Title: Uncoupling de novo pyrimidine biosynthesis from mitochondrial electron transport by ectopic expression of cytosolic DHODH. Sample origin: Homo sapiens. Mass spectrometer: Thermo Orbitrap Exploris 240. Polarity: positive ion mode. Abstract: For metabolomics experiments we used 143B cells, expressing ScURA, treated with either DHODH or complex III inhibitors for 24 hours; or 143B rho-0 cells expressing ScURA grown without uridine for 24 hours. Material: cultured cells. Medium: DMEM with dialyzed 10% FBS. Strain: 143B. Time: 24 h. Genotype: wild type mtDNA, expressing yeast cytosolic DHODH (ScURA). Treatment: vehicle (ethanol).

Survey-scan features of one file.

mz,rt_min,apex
465.018,11.41,6.9e4
499.041,11.43,5.0e5
355.155,11.43,1.6e5
128.071,11.43,1.2e5
645.147,11.43,7.2e4
361.024,11.45,8.4e4
102.091,11.45,8.0e4
675.005,11.46,8.3e4
110.071,11.48,3.5e5
696.988,11.48,1.1e5
275.913,11.48,9.0e4
714.392,11.49,7.1e4
842.036,11.68,1.2e5
841.785,11.68,8.6e4
175.113,11.73,1.3e5
252.163,11.74,3.4e5
527.047,11.76,8.5e4
841.951,11.76,7.5e4
197.101,11.77,2.2e5
739.637,11.77,6.8e4
788.878,11.77,6.6e4
175.125,11.79,1.2e5
434.849,11.79,7.0e4
130.098,11.81,1.2e5
112.087,11.81,1.1e5
127.098,11.81,8.1e4
779.793,11.81,6.7e4
176.116,11.82,3.7e5
373.065,11.82,1.6e5
158.092,11.82,1.3e5
386.207,11.82,1.1e5
395.047,11.84,8.1e4
255.018,11.84,7.6e4
139.123,11.87,1.6e5
213.095,11.87,7.4e4
70.065,11.87,6.9e4
209.033,11.90,9.5e4
428.276,11.95,1.0e5
253.023,11.98,1.7e5
387.961,11.98,1.0e5
212.090,11.99,1.0e5
779.793,12.02,9.6e4
563.925,12.05,7.9e4
212.089,12.05,7.4e4
410.041,12.13,9.8e4
113.107,12.15,9.4e4
240.143,12.18,1.1e5
240.144,12.23,1.1e5
714.476,12.29,6.8e4
339.264,12.34,5.0e5
108.056,12.40,1.1e5
714.560,12.46,8.6e4
574.827,12.48,8.4e4
212.089,12.52,8.9e4
408.855,12.59,1.1e5
394.891,12.59,7.1e4
222.029,12.65,9.8e4
552.845,12.68,1.1e5
240.144,12.68,9.8e4
212.089,12.73,8.1e4
115.123,12.77,1.3e5
184.181,12.77,7.4e4
104.071,12.80,1.1e6
409.853,12.80,1.0e5
416.873,12.84,1.0e5
280.994,12.88,2.8e5
431.909,12.88,1.0e5
212.089,12.88,7.7e4
75.100,12.93,2.9e5
273.917,12.96,1.0e5
255.945,12.99,2.0e5
397.993,13.01,1.1e5
585.817,13.01,8.5e4
315.942,13.02,1.5e5
584.819,13.02,1.1e5
296.971,13.02,6.7e4
414.863,13.05,8.9e4
704.863,13.09,3.2e5
214.927,13.10,8.1e4
353.939,13.12,1.4e5
314.944,13.20,9.7e4
290.944,13.20,7.4e4
880.827,13.24,8.3e4
528.899,13.27,1.1e6
178.107,13.27,1.7e5
552.857,13.27,1.1e5
588.826,13.27,9.3e4
550.869,13.30,2.0e5
841.701,13.30,7.5e4
566.845,13.34,1.4e5
606.801,13.34,7.4e4
411.918,13.34,6.7e4
390.882,13.35,1.1e5
550.881,13.37,1.1e6
726.847,13.37,3.3e5
212.090,13.37,8.7e4
176.967,13.37,6.7e4
376.893,13.38,7.5e4
354.939,13.41,1.3e5
299.258,13.43,9.6e4
